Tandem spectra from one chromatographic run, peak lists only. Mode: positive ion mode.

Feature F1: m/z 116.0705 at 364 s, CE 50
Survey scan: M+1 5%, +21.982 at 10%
peaks <- data.frame(productMz = c(70.065, 116.070),
  intensity = c(1.000, 0.214))

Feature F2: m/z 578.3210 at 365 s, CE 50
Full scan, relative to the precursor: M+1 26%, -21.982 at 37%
peaks <- data.frame(productMz = c(228.407, 70.065, 228.439, 77.625, 134.811, 89.294, 215.218, 512.565),
  intensity = c(1.000, 0.339, 0.280, 0.066, 0.063, 0.063, 0.058, 0.056))

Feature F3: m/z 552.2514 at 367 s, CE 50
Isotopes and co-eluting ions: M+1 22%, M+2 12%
peaks <- data.frame(productMz = c(70.065, 228.414, 136.279, 69.245, 66.700, 76.237, 122.546, 353.938, 86.588, 138.596),
  intensity = c(1.000, 0.274, 0.163, 0.158, 0.158, 0.151, 0.150, 0.148, 0.142, 0.140))

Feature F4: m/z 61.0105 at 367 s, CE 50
peaks <- data.frame(productMz = c(61.011, 45.987, 42.034),
  intensity = c(1.000, 0.083, 0.012))

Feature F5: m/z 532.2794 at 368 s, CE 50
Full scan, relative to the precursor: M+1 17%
peaks <- data.frame(productMz = c(70.065, 406.801, 207.017, 98.877),
  intensity = c(1.000, 0.667, 0.642, 0.574))

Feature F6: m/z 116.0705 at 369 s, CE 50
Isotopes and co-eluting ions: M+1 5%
peaks <- data.frame(productMz = c(70.065, 116.071),
  intensity = c(1.000, 0.218))

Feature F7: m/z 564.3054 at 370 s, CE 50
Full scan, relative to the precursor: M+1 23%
peaks <- data.frame(productMz = c(70.065, 72.081, 116.071, 173.129, 529.481, 363.933),
  intensity = c(1.000, 0.890, 0.668, 0.513, 0.349, 0.320))

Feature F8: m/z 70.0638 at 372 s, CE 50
peaks <- data.frame(productMz = c(70.065, 43.054, 68.050),
  intensity = c(1.000, 0.014, 0.009))

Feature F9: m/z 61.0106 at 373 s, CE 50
peaks <- data.frame(productMz = c(61.011, 45.987, 44.026, 44.032, 42.849),
  intensity = c(1.000, 0.051, 0.035, 0.030, 0.024))

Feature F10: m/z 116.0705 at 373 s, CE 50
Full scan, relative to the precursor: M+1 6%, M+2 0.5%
peaks <- data.frame(productMz = c(70.065, 116.070),
  intensity = c(1.000, 0.218))

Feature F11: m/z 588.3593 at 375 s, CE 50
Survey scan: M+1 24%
peaks <- data.frame(productMz = c(86.097, 116.071, 70.065, 72.081, 448.457, 149.096, 229.776),
  intensity = c(1.000, 0.881, 0.869, 0.623, 0.348, 0.335, 0.307))

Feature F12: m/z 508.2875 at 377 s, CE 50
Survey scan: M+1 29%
peaks <- data.frame(productMz = c(60.056, 70.065, 341.804, 153.139),
  intensity = c(1.000, 0.207, 0.035, 0.033))

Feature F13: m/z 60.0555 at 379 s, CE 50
peaks <- data.frame(productMz = c(60.056, 43.029),
  intensity = c(1.000, 0.221))

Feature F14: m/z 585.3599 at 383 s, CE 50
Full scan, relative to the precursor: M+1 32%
peaks <- data.frame(productMz = c(226.155, 70.065, 209.127, 86.097, 125.070, 497.607, 72.081, 88.000, 98.923, 150.056),
  intensity = c(1.000, 0.929, 0.671, 0.439, 0.433, 0.319, 0.315, 0.293, 0.280, 0.279))

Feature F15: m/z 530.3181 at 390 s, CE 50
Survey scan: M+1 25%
peaks <- data.frame(productMz = c(72.081, 86.060, 86.097, 70.065, 171.076, 172.080, 118.086, 127.170),
  intensity = c(1.000, 0.640, 0.624, 0.507, 0.470, 0.293, 0.265, 0.263))

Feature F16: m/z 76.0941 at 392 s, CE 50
peaks <- data.frame(productMz = c(59.068, 76.094, 60.067, 58.065),
  intensity = c(1.000, 0.814, 0.122, 0.062))

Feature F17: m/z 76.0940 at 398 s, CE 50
peaks <- data.frame(productMz = c(59.068, 76.094, 60.067, 58.065),
  intensity = c(1.000, 0.805, 0.135, 0.033))

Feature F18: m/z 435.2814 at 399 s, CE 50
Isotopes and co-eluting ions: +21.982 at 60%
peaks <- data.frame(productMz = c(120.081, 70.065, 86.096, 266.082, 72.081),
  intensity = c(1.000, 0.989, 0.672, 0.644, 0.439))

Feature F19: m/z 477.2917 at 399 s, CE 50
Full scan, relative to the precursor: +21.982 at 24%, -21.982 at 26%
peaks <- data.frame(productMz = c(70.065, 74.060, 86.097, 71.069),
  intensity = c(1.000, 0.189, 0.155, 0.145))

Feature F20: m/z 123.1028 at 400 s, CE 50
peaks <- data.frame(productMz = c(76.094, 59.068),
  intensity = c(1.000, 0.188))

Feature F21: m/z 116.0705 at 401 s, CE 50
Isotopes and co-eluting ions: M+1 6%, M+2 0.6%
peaks <- data.frame(productMz = c(70.065, 116.071),
  intensity = c(1.000, 0.217))

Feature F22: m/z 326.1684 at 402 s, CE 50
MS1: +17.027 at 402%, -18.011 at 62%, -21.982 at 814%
peaks <- data.frame(productMz = c(326.171, 127.087, 70.065, 282.143, 72.081, 82.065, 197.092, 195.113, 128.071, 255.131),
  intensity = c(1.000, 0.997, 0.924, 0.860, 0.701, 0.565, 0.548, 0.535, 0.432, 0.423))

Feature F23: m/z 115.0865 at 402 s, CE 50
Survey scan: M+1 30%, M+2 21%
peaks <- data.frame(productMz = c(70.065, 115.087),
  intensity = c(1.000, 0.056))

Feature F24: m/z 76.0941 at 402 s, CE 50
peaks <- data.frame(productMz = c(59.068, 76.094, 60.067, 58.065),
  intensity = c(1.000, 0.876, 0.145, 0.028))

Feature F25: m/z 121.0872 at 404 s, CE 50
peaks <- data.frame(productMz = c(74.078, 121.087, 104.058),
  intensity = c(1.000, 0.223, 0.042))

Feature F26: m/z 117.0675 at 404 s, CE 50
peaks <- data.frame(productMz = c(71.068, 70.065, 72.081),
  intensity = c(1.000, 0.271, 0.060))

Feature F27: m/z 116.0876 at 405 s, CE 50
peaks <- data.frame(productMz = c(70.065),
  intensity = c(1.000))

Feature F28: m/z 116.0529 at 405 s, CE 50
peaks <- data.frame(productMz = c(70.065),
  intensity = c(1.000))

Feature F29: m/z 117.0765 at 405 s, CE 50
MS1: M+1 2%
peaks <- data.frame(productMz = c(71.068, 70.065, 117.074),
  intensity = c(1.000, 0.288, 0.271))

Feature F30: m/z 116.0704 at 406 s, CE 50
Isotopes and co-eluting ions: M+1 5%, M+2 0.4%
peaks <- data.frame(productMz = c(70.065, 116.071),
  intensity = c(1.000, 0.229))

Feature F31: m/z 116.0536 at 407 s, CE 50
peaks <- data.frame(productMz = c(70.065),
  intensity = c(1.000))

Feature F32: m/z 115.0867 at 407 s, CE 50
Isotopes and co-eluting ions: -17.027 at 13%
peaks <- data.frame(productMz = c(70.065),
  intensity = c(1.000))

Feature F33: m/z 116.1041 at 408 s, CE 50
peaks <- data.frame(productMz = c(70.065),
  intensity = c(1.000))

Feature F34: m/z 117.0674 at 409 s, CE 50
peaks <- data.frame(productMz = c(71.068, 70.065),
  intensity = c(1.000, 0.282))

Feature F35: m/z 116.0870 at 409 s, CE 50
peaks <- data.frame(productMz = c(70.065),
  intensity = c(1.000))

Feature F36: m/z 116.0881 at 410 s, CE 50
peaks <- data.frame(productMz = c(70.065),
  intensity = c(1.000))

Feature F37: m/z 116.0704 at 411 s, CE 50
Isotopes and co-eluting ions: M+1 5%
peaks <- data.frame(productMz = c(70.065, 116.070),
  intensity = c(1.000, 0.245))

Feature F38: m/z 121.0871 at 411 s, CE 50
peaks <- data.frame(productMz = c(74.078, 121.087),
  intensity = c(1.000, 0.228))

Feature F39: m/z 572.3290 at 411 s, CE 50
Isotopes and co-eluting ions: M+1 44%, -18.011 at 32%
peaks <- data.frame(productMz = c(70.065, 213.122, 116.071, 110.071),
  intensity = c(1.000, 0.429, 0.143, 0.057))

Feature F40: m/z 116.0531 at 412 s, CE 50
peaks <- data.frame(productMz = c(70.065),
  intensity = c(1.000))

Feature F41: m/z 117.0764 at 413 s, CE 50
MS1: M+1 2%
peaks <- data.frame(productMz = c(71.068, 117.074, 70.065),
  intensity = c(1.000, 0.290, 0.286))

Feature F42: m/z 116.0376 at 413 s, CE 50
peaks <- data.frame(productMz = c(70.065),
  intensity = c(1.000))

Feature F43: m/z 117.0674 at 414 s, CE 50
peaks <- data.frame(productMz = c(71.068, 70.065),
  intensity = c(1.000, 0.292))

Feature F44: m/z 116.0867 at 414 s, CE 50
peaks <- data.frame(productMz = c(70.065),
  intensity = c(1.000))

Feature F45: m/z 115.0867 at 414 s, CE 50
peaks <- data.frame(productMz = c(70.065),
  intensity = c(1.000))

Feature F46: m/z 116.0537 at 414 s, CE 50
peaks <- data.frame(productMz = c(70.065),
  intensity = c(1.000))

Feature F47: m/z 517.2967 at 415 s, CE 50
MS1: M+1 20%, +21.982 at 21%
peaks <- data.frame(productMz = c(228.429, 228.399, 70.065, 158.092, 64.611, 120.580, 59.103, 166.581, 74.729, 95.547),
  intensity = c(1.000, 0.359, 0.336, 0.276, 0.209, 0.191, 0.183, 0.181, 0.181, 0.181))

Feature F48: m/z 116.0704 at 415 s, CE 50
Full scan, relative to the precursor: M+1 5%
peaks <- data.frame(productMz = c(70.065, 116.071),
  intensity = c(1.000, 0.239))

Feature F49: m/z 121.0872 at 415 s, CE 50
peaks <- data.frame(productMz = c(74.078, 121.087),
  intensity = c(1.000, 0.187))

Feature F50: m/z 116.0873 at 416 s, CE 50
peaks <- data.frame(productMz = c(70.065),
  intensity = c(1.000))

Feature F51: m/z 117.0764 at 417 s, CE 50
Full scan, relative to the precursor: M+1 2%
peaks <- data.frame(productMz = c(71.068, 70.065, 117.074),
  intensity = c(1.000, 0.287, 0.282))

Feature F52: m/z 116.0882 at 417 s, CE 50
peaks <- data.frame(productMz = c(70.065),
  intensity = c(1.000))

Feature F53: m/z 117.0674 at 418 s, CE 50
peaks <- data.frame(productMz = c(71.068, 70.065),
  intensity = c(1.000, 0.276))

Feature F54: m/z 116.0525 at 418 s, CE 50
peaks <- data.frame(productMz = c(70.065),
  intensity = c(1.000))

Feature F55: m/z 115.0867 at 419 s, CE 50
peaks <- data.frame(productMz = c(70.065),
  intensity = c(1.000))

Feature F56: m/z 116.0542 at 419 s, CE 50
peaks <- data.frame(productMz = c(70.065),
  intensity = c(1.000))

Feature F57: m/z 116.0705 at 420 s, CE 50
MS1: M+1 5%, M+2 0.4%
peaks <- data.frame(productMz = c(70.065, 116.071),
  intensity = c(1.000, 0.235))

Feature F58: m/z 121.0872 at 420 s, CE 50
peaks <- data.frame(productMz = c(74.078, 121.087, 104.057),
  intensity = c(1.000, 0.197, 0.041))

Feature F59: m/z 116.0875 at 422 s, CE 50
peaks <- data.frame(productMz = c(70.065),
  intensity = c(1.000))

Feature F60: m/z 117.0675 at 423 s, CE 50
peaks <- data.frame(productMz = c(71.068, 70.065),
  intensity = c(1.000, 0.296))

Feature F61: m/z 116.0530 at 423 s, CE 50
peaks <- data.frame(productMz = c(70.065),
  intensity = c(1.000))

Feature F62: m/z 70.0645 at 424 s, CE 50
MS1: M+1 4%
peaks <- data.frame(productMz = c(70.065, 43.054, 68.049, 41.039),
  intensity = c(1.000, 0.011, 0.007, 0.005))

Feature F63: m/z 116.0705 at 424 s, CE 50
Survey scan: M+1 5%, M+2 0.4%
peaks <- data.frame(productMz = c(70.065, 116.070),
  intensity = c(1.000, 0.236))

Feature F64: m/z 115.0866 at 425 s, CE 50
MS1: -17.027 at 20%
peaks <- data.frame(productMz = c(70.065, 115.087),
  intensity = c(1.000, 0.036))

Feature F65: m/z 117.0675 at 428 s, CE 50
peaks <- data.frame(productMz = c(71.068, 70.065),
  intensity = c(1.000, 0.284))

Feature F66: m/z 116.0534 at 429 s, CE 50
peaks <- data.frame(productMz = c(70.065),
  intensity = c(1.000))

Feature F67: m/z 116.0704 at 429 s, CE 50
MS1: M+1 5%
peaks <- data.frame(productMz = c(70.065, 116.071),
  intensity = c(1.000, 0.254))

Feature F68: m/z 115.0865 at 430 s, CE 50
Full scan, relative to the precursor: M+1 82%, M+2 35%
peaks <- data.frame(productMz = c(70.065, 115.087, 97.076),
  intensity = c(1.000, 0.043, 0.020))

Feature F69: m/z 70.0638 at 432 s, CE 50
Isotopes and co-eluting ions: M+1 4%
peaks <- data.frame(productMz = c(70.065, 43.054, 68.049),
  intensity = c(1.000, 0.009, 0.008))

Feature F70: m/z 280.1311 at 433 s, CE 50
peaks <- data.frame(productMz = c(70.065, 71.068),
  intensity = c(1.000, 0.365))

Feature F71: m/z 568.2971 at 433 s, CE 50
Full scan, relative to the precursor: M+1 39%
peaks <- data.frame(productMz = c(70.065, 279.135, 211.112, 397.258),
  intensity = c(1.000, 0.132, 0.118, 0.100))

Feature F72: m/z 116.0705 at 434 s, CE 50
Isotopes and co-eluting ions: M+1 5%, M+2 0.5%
peaks <- data.frame(productMz = c(70.065, 116.071),
  intensity = c(1.000, 0.239))

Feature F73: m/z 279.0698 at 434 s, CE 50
peaks <- data.frame(productMz = c(70.065),
  intensity = c(1.000))

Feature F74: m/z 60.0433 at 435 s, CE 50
peaks <- data.frame(productMz = c(60.044, 43.018, 42.034, 41.972),
  intensity = c(1.000, 0.249, 0.199, 0.015))

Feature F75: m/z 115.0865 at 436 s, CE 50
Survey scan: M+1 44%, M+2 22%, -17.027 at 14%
peaks <- data.frame(productMz = c(70.065, 115.087),
  intensity = c(1.000, 0.056))

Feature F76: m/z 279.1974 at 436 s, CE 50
peaks <- data.frame(productMz = c(70.065),
  intensity = c(1.000))

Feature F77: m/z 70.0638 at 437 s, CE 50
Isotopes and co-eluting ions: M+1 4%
peaks <- data.frame(productMz = c(70.065, 43.054, 68.049),
  intensity = c(1.000, 0.010, 0.009))

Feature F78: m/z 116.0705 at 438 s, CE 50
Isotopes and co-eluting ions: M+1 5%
peaks <- data.frame(productMz = c(70.065, 116.071),
  intensity = c(1.000, 0.241))

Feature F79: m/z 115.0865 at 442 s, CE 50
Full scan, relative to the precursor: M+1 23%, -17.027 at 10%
peaks <- data.frame(productMz = c(70.065, 115.086),
  intensity = c(1.000, 0.055))

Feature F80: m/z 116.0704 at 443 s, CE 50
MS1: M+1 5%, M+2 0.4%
peaks <- data.frame(productMz = c(70.065, 116.070),
  intensity = c(1.000, 0.244))

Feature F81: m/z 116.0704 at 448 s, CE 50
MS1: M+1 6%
peaks <- data.frame(productMz = c(70.065, 116.071),
  intensity = c(1.000, 0.245))

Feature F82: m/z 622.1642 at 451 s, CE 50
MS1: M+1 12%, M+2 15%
peaks <- data.frame(productMz = c(366.083, 322.057, 295.048, 472.463),
  intensity = c(1.000, 0.241, 0.165, 0.066))

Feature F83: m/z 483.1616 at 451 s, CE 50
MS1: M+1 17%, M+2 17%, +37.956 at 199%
peaks <- data.frame(productMz = c(110.071, 64.030, 128.128, 200.943),
  intensity = c(1.000, 0.506, 0.492, 0.419))

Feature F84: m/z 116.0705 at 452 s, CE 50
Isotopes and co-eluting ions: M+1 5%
peaks <- data.frame(productMz = c(70.065, 116.071),
  intensity = c(1.000, 0.248))

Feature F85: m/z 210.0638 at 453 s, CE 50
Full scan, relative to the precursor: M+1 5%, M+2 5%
peaks <- data.frame(productMz = c(69.938, 152.188, 203.014),
  intensity = c(1.000, 0.937, 0.794))

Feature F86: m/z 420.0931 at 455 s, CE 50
peaks <- data.frame(productMz = c(420.094, 291.050, 356.441, 85.888, 300.152),
  intensity = c(1.000, 0.882, 0.533, 0.461, 0.440))

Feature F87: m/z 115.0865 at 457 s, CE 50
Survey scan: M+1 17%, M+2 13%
peaks <- data.frame(productMz = c(70.065, 115.086, 97.076),
  intensity = c(1.000, 0.056, 0.021))

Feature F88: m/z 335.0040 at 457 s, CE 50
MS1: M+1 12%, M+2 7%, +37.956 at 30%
peaks <- data.frame(productMz = c(220.980, 191.133, 192.237, 240.780),
  intensity = c(1.000, 0.985, 0.970, 0.967))

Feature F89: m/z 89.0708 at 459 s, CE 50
peaks <- data.frame(productMz = c(44.049, 61.011),
  intensity = c(1.000, 0.152))

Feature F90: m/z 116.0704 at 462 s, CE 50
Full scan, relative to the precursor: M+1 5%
peaks <- data.frame(productMz = c(70.065, 116.071),
  intensity = c(1.000, 0.229))

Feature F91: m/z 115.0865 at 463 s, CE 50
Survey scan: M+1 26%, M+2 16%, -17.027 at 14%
peaks <- data.frame(productMz = c(70.065, 115.086, 97.076),
  intensity = c(1.000, 0.063, 0.024))

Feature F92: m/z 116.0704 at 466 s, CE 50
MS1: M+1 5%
peaks <- data.frame(productMz = c(70.065, 116.071),
  intensity = c(1.000, 0.240))

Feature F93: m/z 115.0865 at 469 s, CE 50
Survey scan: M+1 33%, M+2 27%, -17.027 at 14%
peaks <- data.frame(productMz = c(70.065, 115.086, 97.076),
  intensity = c(1.000, 0.070, 0.027))

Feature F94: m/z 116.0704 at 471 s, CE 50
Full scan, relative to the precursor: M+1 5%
peaks <- data.frame(productMz = c(70.065, 116.071),
  intensity = c(1.000, 0.244))

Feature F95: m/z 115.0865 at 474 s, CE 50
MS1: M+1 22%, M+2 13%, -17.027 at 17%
peaks <- data.frame(productMz = c(70.065, 115.087, 97.076),
  intensity = c(1.000, 0.072, 0.023))

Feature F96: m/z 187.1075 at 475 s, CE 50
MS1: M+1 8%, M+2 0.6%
peaks <- data.frame(productMz = c(70.065, 187.108),
  intensity = c(1.000, 0.036))

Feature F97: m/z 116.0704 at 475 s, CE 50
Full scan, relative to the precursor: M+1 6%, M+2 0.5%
peaks <- data.frame(productMz = c(70.065, 116.071),
  intensity = c(1.000, 0.234))

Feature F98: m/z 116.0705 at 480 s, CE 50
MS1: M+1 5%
peaks <- data.frame(productMz = c(70.065, 116.071),
  intensity = c(1.000, 0.244))

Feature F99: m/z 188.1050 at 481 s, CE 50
peaks <- data.frame(productMz = c(70.065, 71.068),
  intensity = c(1.000, 0.837))

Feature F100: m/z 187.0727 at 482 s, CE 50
peaks <- data.frame(productMz = c(70.065),
  intensity = c(1.000))

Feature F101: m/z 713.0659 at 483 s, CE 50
peaks <- data.frame(productMz = c(228.411, 417.219, 143.102, 147.497, 94.765, 93.330),
  intensity = c(1.000, 0.174, 0.150, 0.150, 0.143, 0.132))

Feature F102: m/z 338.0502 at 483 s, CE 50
peaks <- data.frame(productMz = c(228.427, 228.396, 108.115, 153.204, 54.736, 72.335, 89.516, 61.996, 261.638, 123.271),
  intensity = c(1.000, 0.202, 0.057, 0.056, 0.055, 0.055, 0.055, 0.055, 0.051, 0.050))

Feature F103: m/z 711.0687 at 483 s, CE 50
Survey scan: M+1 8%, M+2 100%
peaks <- data.frame(productMz = c(228.425, 228.394, 166.979, 114.762, 194.561, 105.151, 170.805, 101.400),
  intensity = c(1.000, 0.141, 0.141, 0.125, 0.119, 0.118, 0.113, 0.110))

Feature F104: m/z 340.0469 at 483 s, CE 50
peaks <- data.frame(productMz = c(110.072, 70.065, 72.081, 181.134, 51.045),
  intensity = c(1.000, 0.651, 0.475, 0.462, 0.313))

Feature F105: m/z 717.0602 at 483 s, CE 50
peaks <- data.frame(productMz = c(228.418, 296.587, 399.781, 174.765, 156.617, 79.000),
  intensity = c(1.000, 0.111, 0.094, 0.093, 0.091, 0.091))

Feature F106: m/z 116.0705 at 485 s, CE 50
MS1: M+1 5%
peaks <- data.frame(productMz = c(70.065, 116.071),
  intensity = c(1.000, 0.225))

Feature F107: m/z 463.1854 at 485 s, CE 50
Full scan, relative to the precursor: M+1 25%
peaks <- data.frame(productMz = c(228.426, 70.065, 64.611, 123.950, 125.146, 56.570, 82.186, 209.732, 57.819),
  intensity = c(1.000, 0.702, 0.254, 0.211, 0.204, 0.203, 0.201, 0.197, 0.196))

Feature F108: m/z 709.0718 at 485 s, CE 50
peaks <- data.frame(productMz = c(228.412, 565.609, 510.839, 81.325, 81.404, 83.025, 181.705),
  intensity = c(1.000, 0.164, 0.160, 0.142, 0.142, 0.142, 0.138))

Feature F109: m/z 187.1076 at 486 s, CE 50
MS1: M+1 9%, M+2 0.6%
peaks <- data.frame(productMz = c(70.065, 187.108),
  intensity = c(1.000, 0.044))

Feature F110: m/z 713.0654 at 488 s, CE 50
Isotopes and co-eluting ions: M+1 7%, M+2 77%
peaks <- data.frame(productMz = c(228.417, 438.457),
  intensity = c(1.000, 0.369))

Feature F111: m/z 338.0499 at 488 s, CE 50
peaks <- data.frame(productMz = c(84.081, 86.096, 70.065, 99.997),
  intensity = c(1.000, 0.964, 0.805, 0.767))

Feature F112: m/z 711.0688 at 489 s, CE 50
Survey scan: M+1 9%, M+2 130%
peaks <- data.frame(productMz = c(235.765, 266.319, 391.231, 100.911),
  intensity = c(1.000, 0.895, 0.819, 0.760))

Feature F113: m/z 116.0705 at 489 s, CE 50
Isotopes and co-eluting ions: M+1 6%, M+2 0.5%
peaks <- data.frame(productMz = c(70.065, 116.070),
  intensity = c(1.000, 0.232))

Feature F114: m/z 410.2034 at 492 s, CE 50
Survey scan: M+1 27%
peaks <- data.frame(productMz = c(228.417, 80.948, 174.014, 109.041, 130.391, 178.576),
  intensity = c(1.000, 0.195, 0.150, 0.131, 0.123, 0.107))

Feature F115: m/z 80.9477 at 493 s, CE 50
peaks <- data.frame(productMz = c(80.948, 55.857),
  intensity = c(1.000, 0.011))

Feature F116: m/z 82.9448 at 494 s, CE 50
peaks <- data.frame(productMz = c(82.945, 42.034, 60.844, 43.538),
  intensity = c(1.000, 0.032, 0.024, 0.021))

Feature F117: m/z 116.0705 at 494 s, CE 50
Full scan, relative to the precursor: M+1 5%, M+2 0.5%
peaks <- data.frame(productMz = c(70.065, 116.071),
  intensity = c(1.000, 0.233))

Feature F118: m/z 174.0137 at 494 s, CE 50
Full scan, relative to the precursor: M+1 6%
peaks <- data.frame(productMz = c(174.014, 131.042, 47.784, 86.646, 43.515, 42.199),
  intensity = c(1.000, 0.177, 0.152, 0.140, 0.135, 0.134))

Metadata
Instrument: Thermo Orbitrap Exploris 240
Sample: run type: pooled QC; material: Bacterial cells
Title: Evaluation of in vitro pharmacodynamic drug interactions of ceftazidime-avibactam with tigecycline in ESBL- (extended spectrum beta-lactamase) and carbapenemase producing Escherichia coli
